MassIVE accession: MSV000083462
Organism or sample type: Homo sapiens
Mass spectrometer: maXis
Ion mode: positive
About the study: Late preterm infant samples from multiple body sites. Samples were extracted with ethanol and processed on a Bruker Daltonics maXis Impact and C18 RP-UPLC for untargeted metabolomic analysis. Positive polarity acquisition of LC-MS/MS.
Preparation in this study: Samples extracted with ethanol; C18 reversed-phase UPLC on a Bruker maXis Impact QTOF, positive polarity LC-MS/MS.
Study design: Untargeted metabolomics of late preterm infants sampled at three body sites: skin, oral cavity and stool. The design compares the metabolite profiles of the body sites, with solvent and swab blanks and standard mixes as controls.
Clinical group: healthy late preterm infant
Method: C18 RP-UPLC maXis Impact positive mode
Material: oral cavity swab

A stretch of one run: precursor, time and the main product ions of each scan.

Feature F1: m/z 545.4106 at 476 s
idx | Ion m/z | RA
----- | ----- | -----
1 | 233.0818 | 3
2 | 337.1086 | 22
3 | 338.1140 | 4
4 | 389.2500 | 3
5 | 545.4106 | 100

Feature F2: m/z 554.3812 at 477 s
idx | Ion m/z | RA
----- | ----- | -----
1 | 85.1014 | 4
2 | 133.0852 | 8
3 | 177.1172 | 4
4 | 327.2037 | 4
5 | 551.3826 | 12
6 | 551.6329 | 5
7 | 554.3799 | 100

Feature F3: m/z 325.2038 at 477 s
idx | Ion m/z | RA
----- | ----- | -----
1 | 179.0058 | 12
2 | 186.2239 | 100
3 | 197.0143 | 20
4 | 215.0236 | 16
5 | 323.1987 | 13
6 | 325.2071 | 24

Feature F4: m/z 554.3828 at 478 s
idx | Ion m/z | RA
----- | ----- | -----
1 | 133.0883 | 5
2 | 149.0597 | 6
3 | 337.1139 | 6
4 | 551.3870 | 5
5 | 554.3807 | 100

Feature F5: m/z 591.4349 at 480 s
idx | Ion m/z | RA
----- | ----- | -----
1 | 411.3680 | 100
2 | 412.3714 | 32
3 | 413.3778 | 4
4 | 429.3800 | 4
5 | 589.4364 | 37
6 | 591.4399 | 4

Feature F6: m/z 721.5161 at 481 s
idx | Ion m/z | RA
----- | ----- | -----
1 | 337.1197 | 3
2 | 718.5044 | 2
3 | 719.4425 | 3
4 | 721.5157 | 100

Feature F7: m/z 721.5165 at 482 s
idx | Ion m/z | RA
----- | ----- | -----
1 | 177.1177 | 2
2 | 337.1116 | 5
3 | 365.1446 | 2
4 | 719.4435 | 4
5 | 721.5170 | 100

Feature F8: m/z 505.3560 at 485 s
idx | Ion m/z | RA
----- | ----- | -----
1 | 101.0614 | 5
2 | 149.0604 | 4
3 | 186.0862 | 4
4 | 502.3225 | 4
5 | 502.3853 | 27
6 | 503.3445 | 6
7 | 503.3878 | 9
8 | 505.3549 | 100

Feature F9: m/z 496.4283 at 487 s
idx | Ion m/z | RA
----- | ----- | -----
1 | 89.0606 | 68
2 | 133.0861 | 70
3 | 365.1943 | 27
4 | 385.1545 | 23
5 | 441.2172 | 77
6 | 442.2274 | 30
7 | 493.3373 | 26
8 | 494.2903 | 24
9 | 494.3426 | 33
10 | 494.5723 | 100

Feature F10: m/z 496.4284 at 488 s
idx | Ion m/z | RA
----- | ----- | -----
1 | 85.1015 | 32
2 | 89.0597 | 84
3 | 133.0904 | 50
4 | 177.1161 | 29
5 | 365.2000 | 34
6 | 385.1524 | 29
7 | 441.2185 | 100
8 | 494.5775 | 30

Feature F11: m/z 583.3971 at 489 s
idx | Ion m/z | RA
----- | ----- | -----
1 | 89.0613 | 5
2 | 133.0896 | 4
3 | 267.1584 | 7
4 | 337.1143 | 4
5 | 455.9872 | 3
6 | 558.0327 | 7
7 | 563.3904 | 3
8 | 581.3748 | 4
9 | 583.4032 | 100

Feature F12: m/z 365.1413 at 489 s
idx | Ion m/z | RA
----- | ----- | -----
1 | 105.0346 | 12
2 | 197.0157 | 4
3 | 215.0277 | 4
4 | 243.0998 | 9
5 | 365.1405 | 100

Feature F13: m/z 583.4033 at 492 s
idx | Ion m/z | RA
----- | ----- | -----
1 | 117.0909 | 4
2 | 175.1405 | 3
3 | 267.1600 | 11
4 | 337.1083 | 7
5 | 483.3714 | 3
6 | 558.0236 | 8
7 | 580.3954 | 4
8 | 580.8893 | 3
9 | 581.3228 | 4
10 | 583.3998 | 100

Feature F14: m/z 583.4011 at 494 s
idx | Ion m/z | RA
----- | ----- | -----
1 | 180.9909 | 29
2 | 235.0039 | 24
3 | 236.0073 | 11
4 | 244.9852 | 12
5 | 262.9978 | 45
6 | 264.0008 | 20
7 | 265.0040 | 9
8 | 267.1628 | 11
9 | 337.1135 | 12
10 | 583.4016 | 100

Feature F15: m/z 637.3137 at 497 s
idx | Ion m/z | RA
----- | ----- | -----
1 | 147.1186 | 7
2 | 337.0284 | 23
3 | 393.0916 | 35
4 | 469.1249 | 7
5 | 525.1872 | 31
6 | 526.1882 | 8
7 | 581.2503 | 100
8 | 582.2535 | 33
9 | 583.2548 | 7
10 | 637.3144 | 42

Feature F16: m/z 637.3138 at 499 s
idx | Ion m/z | RA
----- | ----- | -----
1 | 147.1185 | 9
2 | 337.0278 | 26
3 | 393.0916 | 38
4 | 469.1248 | 8
5 | 525.1870 | 33
6 | 526.1890 | 10
7 | 581.2510 | 100
8 | 582.2531 | 37
9 | 583.2576 | 7
10 | 637.3138 | 37

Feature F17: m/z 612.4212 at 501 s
idx | Ion m/z | RA
----- | ----- | -----
1 | 117.0917 | 4
2 | 267.1579 | 7
3 | 317.1768 | 9
4 | 365.1447 | 4
5 | 609.4081 | 4
6 | 609.9138 | 5
7 | 612.4221 | 100

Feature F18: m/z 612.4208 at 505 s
idx | Ion m/z | RA
----- | ----- | -----
1 | 117.0906 | 2
2 | 267.1579 | 3
3 | 269.1412 | 2
4 | 317.1770 | 4
5 | 337.1074 | 6
6 | 389.2660 | 2
7 | 447.3029 | 2
8 | 563.3768 | 3
9 | 609.3503 | 4
10 | 612.4233 | 100

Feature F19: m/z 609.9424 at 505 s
idx | Ion m/z | RA
----- | ----- | -----
1 | 117.0878 | 84
2 | 157.1263 | 97
3 | 313.2065 | 100
4 | 447.3115 | 69
5 | 606.4092 | 70
6 | 607.4434 | 74

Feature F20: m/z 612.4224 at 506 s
idx | Ion m/z | RA
----- | ----- | -----
1 | 175.1342 | 3
2 | 317.1779 | 5
3 | 331.2202 | 3
4 | 337.1072 | 6
5 | 609.3201 | 3
6 | 609.4211 | 5
7 | 610.3364 | 3
8 | 612.4202 | 100

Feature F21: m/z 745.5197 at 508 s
idx | Ion m/z | RA
----- | ----- | -----
1 | 309.2832 | 4
2 | 337.1004 | 6
3 | 339.2902 | 3
4 | 745.5178 | 100

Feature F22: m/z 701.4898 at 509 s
idx | Ion m/z | RA
----- | ----- | -----
1 | 117.0917 | 3
2 | 310.2871 | 4
3 | 337.1048 | 4
4 | 365.1406 | 7
5 | 407.0562 | 3
6 | 699.4616 | 3
7 | 701.4901 | 100

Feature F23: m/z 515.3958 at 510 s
idx | Ion m/z | RA
----- | ----- | -----
1 | 477.3540 | 5
2 | 513.3221 | 9
3 | 513.3658 | 12
4 | 515.3972 | 100

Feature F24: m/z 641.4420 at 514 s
idx | Ion m/z | RA
----- | ----- | -----
1 | 325.2014 | 15
2 | 337.1076 | 17
3 | 338.1165 | 4
4 | 639.4466 | 7
5 | 641.4418 | 100

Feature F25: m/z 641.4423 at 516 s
idx | Ion m/z | RA
----- | ----- | -----
1 | 175.1338 | 2
2 | 325.2035 | 9
3 | 326.2040 | 2
4 | 331.2218 | 2
5 | 337.1099 | 5
6 | 638.4539 | 2
7 | 638.9196 | 2
8 | 641.4428 | 100

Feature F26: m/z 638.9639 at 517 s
idx | Ion m/z | RA
----- | ----- | -----
1 | 115.0778 | 25
2 | 117.0917 | 47
3 | 157.1049 | 24
4 | 175.1372 | 28
5 | 255.1604 | 25
6 | 325.2013 | 100
7 | 337.1084 | 100
8 | 389.2551 | 30
9 | 447.2937 | 27
10 | 505.3414 | 27

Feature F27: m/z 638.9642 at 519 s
idx | Ion m/z | RA
----- | ----- | -----
1 | 117.0901 | 52
2 | 175.1328 | 44
3 | 325.2022 | 100
4 | 337.1072 | 90
5 | 338.1108 | 21
6 | 365.1365 | 24
7 | 389.2603 | 24
8 | 447.2975 | 34
9 | 563.3803 | 27
10 | 637.4469 | 25

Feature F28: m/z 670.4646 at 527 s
idx | Ion m/z | RA
----- | ----- | -----
1 | 117.0916 | 6
2 | 175.1412 | 3
3 | 186.1250 | 3
4 | 233.1789 | 3
5 | 337.1101 | 7
6 | 365.1468 | 4
7 | 670.4636 | 100

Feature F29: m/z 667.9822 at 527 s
idx | Ion m/z | RA
----- | ----- | -----
1 | 117.0900 | 92
2 | 175.1335 | 90
3 | 186.1254 | 42
4 | 337.1086 | 100
5 | 365.1375 | 82
6 | 389.2601 | 37
7 | 505.3426 | 56
8 | 665.4280 | 53

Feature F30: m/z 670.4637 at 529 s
idx | Ion m/z | RA
----- | ----- | -----
1 | 175.1337 | 2
2 | 186.1279 | 2
3 | 337.1083 | 3
4 | 365.1387 | 2
5 | 371.2460 | 2
6 | 389.2534 | 2
7 | 447.3025 | 2
8 | 505.3450 | 1
9 | 621.4299 | 2
10 | 670.4638 | 100

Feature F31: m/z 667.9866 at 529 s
idx | Ion m/z | RA
----- | ----- | -----
1 | 117.0931 | 100
2 | 175.1363 | 29
3 | 255.1585 | 29
4 | 325.2009 | 31
5 | 331.2174 | 27
6 | 337.1075 | 61
7 | 365.1414 | 27
8 | 447.3004 | 67
9 | 505.3362 | 30
10 | 621.4214 | 30

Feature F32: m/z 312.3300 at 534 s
idx | Ion m/z | RA
----- | ----- | -----
1 | 88.0768 | 11
2 | 105.0346 | 31
3 | 149.0606 | 64
4 | 150.0644 | 3
5 | 310.3133 | 4
6 | 312.3298 | 100

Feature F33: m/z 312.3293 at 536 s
idx | Ion m/z | RA
----- | ----- | -----
1 | 88.0771 | 9
2 | 105.0339 | 39
3 | 106.0359 | 5
4 | 135.0812 | 4
5 | 139.9891 | 4
6 | 149.0614 | 100
7 | 150.0652 | 7
8 | 310.3196 | 4
9 | 312.3306 | 65

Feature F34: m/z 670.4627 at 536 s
idx | Ion m/z | RA
----- | ----- | -----
1 | 337.1079 | 16
2 | 338.1199 | 6
3 | 365.1324 | 7
4 | 366.1440 | 6
5 | 459.3311 | 5
6 | 667.4900 | 6
7 | 670.4621 | 100

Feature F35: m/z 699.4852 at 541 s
idx | Ion m/z | RA
----- | ----- | -----
1 | 117.0937 | 3
2 | 175.1374 | 3
3 | 186.1260 | 2
4 | 337.1059 | 2
5 | 389.2579 | 2
6 | 447.2966 | 2
7 | 505.3393 | 4
8 | 563.3785 | 2
9 | 679.4694 | 2
10 | 699.4855 | 100

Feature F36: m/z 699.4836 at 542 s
idx | Ion m/z | RA
----- | ----- | -----
1 | 117.0901 | 2
2 | 175.1367 | 3
3 | 233.1764 | 2
4 | 313.2031 | 2
5 | 389.2544 | 2
6 | 447.2948 | 2
7 | 505.3412 | 2
8 | 563.3896 | 2
9 | 621.4227 | 2
10 | 699.4841 | 100

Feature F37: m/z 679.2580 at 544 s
idx | Ion m/z | RA
----- | ----- | -----
1 | 337.1075 | 46
2 | 338.1132 | 8
3 | 365.1398 | 100
4 | 366.1424 | 23

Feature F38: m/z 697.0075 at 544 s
idx | Ion m/z | RA
----- | ----- | -----
1 | 117.0930 | 100
2 | 175.1363 | 91
3 | 233.1798 | 57
4 | 337.1078 | 52
5 | 389.2592 | 74
6 | 447.2974 | 53
7 | 505.3366 | 76
8 | 563.3782 | 54
9 | 693.4713 | 80
10 | 694.4632 | 81

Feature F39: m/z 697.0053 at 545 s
idx | Ion m/z | RA
----- | ----- | -----
1 | 99.0817 | 72
2 | 117.0913 | 69
3 | 175.1355 | 68
4 | 186.1231 | 79
5 | 337.1094 | 83
6 | 389.2543 | 78
7 | 447.2924 | 100
8 | 505.3395 | 91
9 | 563.3857 | 84
10 | 694.4670 | 79

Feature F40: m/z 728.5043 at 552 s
idx | Ion m/z | RA
----- | ----- | -----
1 | 117.0917 | 6
2 | 337.1084 | 5
3 | 447.2947 | 5
4 | 505.3387 | 3
5 | 725.5052 | 29
6 | 725.8400 | 26
7 | 726.1741 | 26
8 | 726.5051 | 9
9 | 726.8392 | 3
10 | 728.5049 | 100

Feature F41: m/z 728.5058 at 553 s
idx | Ion m/z | RA
----- | ----- | -----
1 | 117.0908 | 5
2 | 337.1096 | 4
3 | 389.2554 | 3
4 | 447.2983 | 4
5 | 563.3787 | 3
6 | 725.5081 | 15
7 | 725.8423 | 21
8 | 726.1731 | 12
9 | 726.5135 | 5
10 | 728.5075 | 100

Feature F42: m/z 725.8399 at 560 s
idx | Ion m/z | RA
----- | ----- | -----
1 | 87.0448 | 9
2 | 175.1327 | 7
3 | 337.1109 | 8
4 | 380.2523 | 8
5 | 409.2706 | 7
6 | 496.3302 | 7
7 | 505.3393 | 7
8 | 563.3806 | 9
9 | 723.3951 | 22
10 | 725.8391 | 100

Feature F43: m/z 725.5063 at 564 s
idx | Ion m/z | RA
----- | ----- | -----
1 | 175.1342 | 5
2 | 186.1256 | 5
3 | 337.1070 | 8
4 | 380.2501 | 5
5 | 438.2887 | 9
6 | 447.2957 | 7
7 | 563.3828 | 5
8 | 621.4100 | 5
9 | 723.3988 | 12
10 | 725.5042 | 100

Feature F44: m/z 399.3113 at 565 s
idx | Ion m/z | RA
----- | ----- | -----
1 | 115.9625 | 12
2 | 117.9598 | 9
3 | 133.9768 | 5
4 | 149.9894 | 5
5 | 399.3096 | 100

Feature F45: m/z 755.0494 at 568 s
idx | Ion m/z | RA
----- | ----- | -----
1 | 99.0808 | 31
2 | 117.0915 | 90
3 | 175.1342 | 68
4 | 389.2517 | 58
5 | 447.2970 | 100
6 | 505.3376 | 54
7 | 563.3764 | 55
8 | 621.4240 | 55
9 | 679.4667 | 45
10 | 737.4991 | 46

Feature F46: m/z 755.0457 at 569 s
idx | Ion m/z | RA
----- | ----- | -----
1 | 117.0916 | 70
2 | 157.1048 | 84
3 | 175.1343 | 84
4 | 186.1282 | 63
5 | 337.1107 | 56
6 | 447.2956 | 100
7 | 505.3362 | 86
8 | 621.4158 | 63
9 | 679.4642 | 51
10 | 737.5007 | 53

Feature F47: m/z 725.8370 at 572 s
idx | Ion m/z | RA
----- | ----- | -----
1 | 117.0910 | 8
2 | 313.2017 | 6
3 | 337.1090 | 7
4 | 409.2729 | 7
5 | 438.2870 | 7
6 | 447.2972 | 7
7 | 467.3114 | 7
8 | 505.3409 | 8
9 | 621.4313 | 6
10 | 725.8394 | 100

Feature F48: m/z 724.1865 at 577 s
idx | Ion m/z | RA
----- | ----- | -----
1 | 99.0787 | 85
2 | 313.2021 | 61
3 | 337.1049 | 100
4 | 380.2579 | 65
5 | 389.2517 | 63
6 | 409.2719 | 96
7 | 438.2955 | 62
8 | 505.3333 | 70
9 | 525.3557 | 80
10 | 563.3708 | 70

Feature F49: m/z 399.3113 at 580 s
idx | Ion m/z | RA
----- | ----- | -----
1 | 115.9641 | 15
2 | 399.3116 | 100

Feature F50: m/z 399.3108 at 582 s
idx | Ion m/z | RA
----- | ----- | -----
1 | 115.9659 | 14
2 | 133.9765 | 11
3 | 337.1020 | 5
4 | 399.3115 | 100

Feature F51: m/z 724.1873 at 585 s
idx | Ion m/z | RA
----- | ----- | -----
1 | 117.0924 | 70
2 | 175.1366 | 66
3 | 337.1056 | 92
4 | 389.2588 | 81
5 | 409.2732 | 100
6 | 447.2956 | 58
7 | 467.3149 | 77
8 | 554.3713 | 48
9 | 621.4161 | 61
10 | 679.4672 | 48

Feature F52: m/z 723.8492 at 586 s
idx | Ion m/z | RA
----- | ----- | -----
1 | 81.0330 | 65
2 | 117.0919 | 83
3 | 233.1760 | 66
4 | 337.1066 | 100
5 | 409.2772 | 58
6 | 409.7710 | 58
7 | 467.3104 | 60
8 | 496.3417 | 68
9 | 505.3400 | 78
10 | 679.4721 | 59

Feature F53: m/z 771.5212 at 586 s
idx | Ion m/z | RA
----- | ----- | -----
1 | 99.0813 | 5
2 | 175.1317 | 5
3 | 200.1233 | 7
4 | 337.1052 | 18
5 | 365.1371 | 6
6 | 505.3412 | 5
7 | 679.4749 | 11
8 | 737.5045 | 6
9 | 768.5298 | 5
10 | 771.5245 | 100

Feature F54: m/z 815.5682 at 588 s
idx | Ion m/z | RA
----- | ----- | -----
1 | 117.0919 | 5
2 | 175.1329 | 4
3 | 186.1236 | 3
4 | 337.1086 | 6
5 | 389.2531 | 4
6 | 447.2973 | 4
7 | 505.3426 | 5
8 | 621.4173 | 4
9 | 737.5066 | 4
10 | 815.5683 | 100

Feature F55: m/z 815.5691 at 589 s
idx | Ion m/z | RA
----- | ----- | -----
1 | 117.0917 | 2
2 | 175.1339 | 4
3 | 337.1063 | 5
4 | 389.2573 | 4
5 | 447.2990 | 4
6 | 505.3395 | 6
7 | 563.3807 | 3
8 | 621.4193 | 3
9 | 679.4619 | 3
10 | 815.5676 | 100

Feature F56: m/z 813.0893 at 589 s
idx | Ion m/z | RA
----- | ----- | -----
1 | 117.0916 | 83
2 | 175.1356 | 84
3 | 186.1253 | 59
4 | 337.1109 | 70
5 | 389.2518 | 50
6 | 447.2980 | 82
7 | 505.3381 | 68
8 | 563.3774 | 100
9 | 621.4177 | 53
10 | 679.4616 | 59

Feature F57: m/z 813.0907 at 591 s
idx | Ion m/z | RA
----- | ----- | -----
1 | 117.0912 | 58
2 | 175.1339 | 88
3 | 337.1046 | 63
4 | 389.2501 | 86
5 | 447.2973 | 100
6 | 505.3390 | 96
7 | 563.3829 | 97
8 | 621.4219 | 61
9 | 679.4674 | 60
10 | 737.5070 | 53

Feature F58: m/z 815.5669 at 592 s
idx | Ion m/z | RA
----- | ----- | -----
1 | 117.0914 | 3
2 | 175.1337 | 3
3 | 337.1055 | 2
4 | 447.2964 | 5
5 | 505.3356 | 5
6 | 563.3781 | 3
7 | 621.4214 | 4
8 | 679.4648 | 4
9 | 737.5036 | 3
10 | 815.5674 | 100

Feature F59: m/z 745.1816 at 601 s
idx | Ion m/z | RA
----- | ----- | -----
1 | 215.1464 | 5
2 | 337.1084 | 11
3 | 389.2511 | 7
4 | 409.2721 | 8
5 | 438.7960 | 6
6 | 447.2964 | 7
7 | 496.3340 | 5
8 | 525.3472 | 7
9 | 525.8597 | 5
10 | 745.1855 | 100

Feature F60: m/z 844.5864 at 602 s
idx | Ion m/z | RA
----- | ----- | -----
1 | 175.1347 | 6
2 | 337.1064 | 7
3 | 389.2532 | 3
4 | 447.2947 | 7
5 | 505.3444 | 4
6 | 563.3771 | 6
7 | 564.3858 | 4
8 | 621.4219 | 5
9 | 679.4606 | 5
10 | 844.5892 | 100
